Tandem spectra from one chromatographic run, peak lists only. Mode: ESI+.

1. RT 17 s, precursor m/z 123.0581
78.0364   15, 80.0531   100, 96.0469   27, 123.0585   69

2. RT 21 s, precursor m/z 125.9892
74.9776   6, 84.9627   100, 99.0029   8, 102.9731   26, 109.9078   4, 120.9836   15

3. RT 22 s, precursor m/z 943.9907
115.0346   14, 245.9383   5, 332.9358   14, 402.8116   7, 449.8973   14, 508.0318   15, 542.4653   13, 590.7911   17, 591.2466   18, 597.7582   15, 658.7612   10, 729.6013   11, 747.9108   14, 772.1168   9, 835.9996   15, 943.9988   100

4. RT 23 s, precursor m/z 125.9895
84.9628   100, 102.9743   23, 120.9836   12

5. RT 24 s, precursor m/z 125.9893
84.9625   100, 102.9721   25, 120.9838   18

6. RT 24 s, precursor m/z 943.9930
236.0517   5, 313.9168   11, 358.9074   11, 418.8559   12, 451.9070   13, 498.3636   15, 498.9229   14, 516.7265   5, 533.6553   6, 571.3002   12, 597.8266   8, 622.1432   8, 672.6078   8, 712.0797   11, 858.4971   5, 863.1747   6, 941.9359   6, 943.9915   100

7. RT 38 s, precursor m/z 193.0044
84.9642   100, 98.9778   10, 102.9697   19, 107.0502   48, 107.9586   17, 108.0623   16, 108.9643   12, 120.9821   14, 123.9670   41, 134.9838   23, 135.0400   18, 164.9617   23, 165.9582   18, 171.9661   14, 183.0190   14, 188.9124   5

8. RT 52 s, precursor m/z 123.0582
78.0384   14, 80.0522   100, 96.0461   22, 123.0562   66

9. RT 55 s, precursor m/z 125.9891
84.9635   100, 89.9632   5, 102.9743   9, 120.9836   18

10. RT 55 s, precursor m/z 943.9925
148.1250   8, 167.0038   8, 406.9972   8, 430.8458   7, 486.8008   8, 511.6503   13, 534.9106   7, 548.6353   6, 620.5956   19, 648.1769   4, 650.4016   7, 682.5092   10, 746.5911   7, 779.7705   9, 780.5380   4, 795.0141   11, 943.9889   100

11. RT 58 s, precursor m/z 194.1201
84.9573   32, 85.9479   14, 100.9400   10, 100.9980   12, 107.0519   34, 107.9629   33, 109.9621   16, 118.9486   10, 125.0196   15, 135.0475   100, 136.0538   15, 145.8750   5, 174.9921   12

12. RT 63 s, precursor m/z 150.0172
84.9633   100, 89.9429   16, 90.9042   12, 97.0111   27, 99.0057   12, 102.9706   17, 105.0720   6, 117.0143   16, 120.9827   38, 122.0181   16, 123.0165   17, 126.9299   12, 128.0260   19, 142.0095   12, 150.0154   32

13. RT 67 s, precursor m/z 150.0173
78.9978   23, 81.9406   12, 84.9630   100, 86.9467   9, 90.9057   14, 91.0545   13, 97.0059   16, 99.0057   24, 102.9651   14, 104.0088   14, 110.9773   13, 117.0156   9, 120.9822   17, 121.0707   13, 122.0227   56, 127.0020   16, 128.0216   10, 145.0112   12

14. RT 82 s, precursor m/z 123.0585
80.0529   89, 90.9960   9, 96.0494   19, 110.0706   9, 123.0585   100

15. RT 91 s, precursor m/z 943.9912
319.9030   15, 321.9361   16, 376.8344   7, 428.7192   8, 459.8245   6, 497.8082   10, 548.1685   17, 579.4161   13, 584.8386   10, 595.3184   9, 618.9216   7, 649.2095   11, 650.6703   9, 714.8195   8, 729.7298   6, 770.8611   7, 903.0062   8, 943.9946   100

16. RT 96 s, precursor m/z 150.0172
84.9640   100, 86.9941   12, 90.9048   7, 97.0105   20, 99.0031   24, 102.9710   9, 103.9736   13, 104.0141   10, 105.9682   11, 108.9170   7, 119.0473   9, 122.0223   47, 126.9996   21, 144.9471   8

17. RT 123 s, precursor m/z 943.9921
186.8532   4, 420.7831   5, 519.0031   8, 605.6042   14, 629.0453   6, 671.8765   8, 695.2927   9, 713.0672   4, 717.7419   8, 943.9890   100

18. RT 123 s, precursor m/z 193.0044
84.9604   9, 85.9488   15, 105.0424   16, 107.0540   39, 107.9584   5, 108.9218   20, 109.1000   21, 116.9233   7, 116.9631   18, 117.9641   10, 118.9432   9, 123.9686   11, 135.0452   100, 135.9457   13, 146.9439   14, 146.9963   39, 148.9642   15

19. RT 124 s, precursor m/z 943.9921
339.8508   10, 404.8258   11, 449.8248   7, 576.8205   12, 587.7552   15, 658.8010   8, 738.5327   8, 775.9745   13, 797.9677   5, 801.9000   18, 878.4546   14, 921.6393   12, 940.6795   8, 943.9909   100

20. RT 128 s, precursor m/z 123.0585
78.0393   14, 79.0574   15, 80.0522   100, 96.0497   24, 123.0570   68

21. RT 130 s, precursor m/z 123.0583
78.0446   11, 79.0387   8, 80.0538   50, 96.0432   8, 123.0584   100

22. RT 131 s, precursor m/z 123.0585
78.0350   10, 80.0532   92, 81.0542   10, 93.0223   9, 96.0504   8, 107.0344   10, 123.0580   100

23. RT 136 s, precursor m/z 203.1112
77.0088   47, 78.0113   10, 79.0059   10, 83.0925   11, 95.0183   100, 95.0494   11, 109.1049   11, 114.0627   10, 117.0390   11, 123.0472   10, 124.0771   10, 135.0266   10, 145.0710   10, 156.0650   11, 157.0575   12, 157.9735   12, 173.0688   10, 185.0801   10

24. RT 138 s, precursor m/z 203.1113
77.0080   43, 86.1008   22, 91.0558   5, 95.0200   100, 95.0876   39, 96.0219   16, 97.0126   13, 103.0107   19, 129.0771   13, 132.9521   12, 151.0754   10, 166.9843   13, 180.9901   9, 193.0453   16

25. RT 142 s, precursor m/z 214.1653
75.0277   17, 77.0084   10, 79.0237   100, 81.0770   10, 84.9597   12, 85.0675   9, 91.0607   17, 93.0394   21, 95.0180   11, 111.0384   15, 113.0204   34, 117.0725   15, 121.0325   16, 121.1055   27, 129.0494   41, 130.9805   9, 145.0491   9, 174.1434   10

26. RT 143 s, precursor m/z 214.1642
75.0290   8, 77.0087   20, 78.0074   8, 79.0241   100, 91.0556   8, 94.0371   10, 95.0179   26, 95.0565   9, 97.0364   18, 97.0534   8, 111.0540   7, 113.0191   11, 117.0756   16, 118.0331   10, 129.0512   10, 131.0922   8, 145.0512   8, 173.1357   12

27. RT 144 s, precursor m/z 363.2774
75.0293   16, 85.0659   10, 93.0358   9, 93.0730   11, 97.0712   10, 104.0604   9, 121.0162   38, 137.0129   36, 153.0100   29, 154.9990   11, 155.0212   66, 156.0905   8, 156.9211   9, 156.9980   11, 169.0868   12, 171.0172   100, 173.0134   9, 227.1297   9

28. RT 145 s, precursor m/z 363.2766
75.0279   7, 81.0762   6, 118.0761   6, 119.0019   7, 119.0882   7, 121.0185   6, 121.0670   6, 137.0110   20, 141.0103   6, 153.0062   11, 154.0088   6, 155.0219   26, 156.0209   11, 157.0021   10, 171.0163   100, 173.0004   9, 267.1460   7, 301.0577   6

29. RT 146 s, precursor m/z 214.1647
75.0302   14, 77.0089   19, 79.0240   100, 80.0251   7, 81.0047   5, 91.0567   6, 93.0389   30, 95.0174   16, 97.0348   16, 99.0689   6, 103.0614   5, 111.0388   5, 117.0774   8, 129.0479   4, 173.1430   5, 174.1391   4, 191.1499   10, 214.1624   5

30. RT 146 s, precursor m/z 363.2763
75.0307   4, 79.0220   6, 81.0738   4, 119.0030   7, 121.0157   18, 137.0112   19, 139.0259   6, 153.0070   21, 155.0213   26, 157.0017   8, 171.0170   100, 172.0189   12, 172.9908   7, 173.0154   9, 363.2755   4

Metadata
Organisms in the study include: Mus musculus, Leishmania major
Instrument: maXis
Study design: Mice were infected with Leishmania major in the footpad, and infected and uninfected footpad tissue was collected to profile host metabolite changes in cutaneous leishmaniasis. Tissue was extracted with aqueous and organic solvents and analysed by untargeted LC-MS/MS.
Project: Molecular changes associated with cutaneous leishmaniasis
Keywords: Leishmania major, cutaneous leishmaniasis, footpads, cell culture, parasite
Accession: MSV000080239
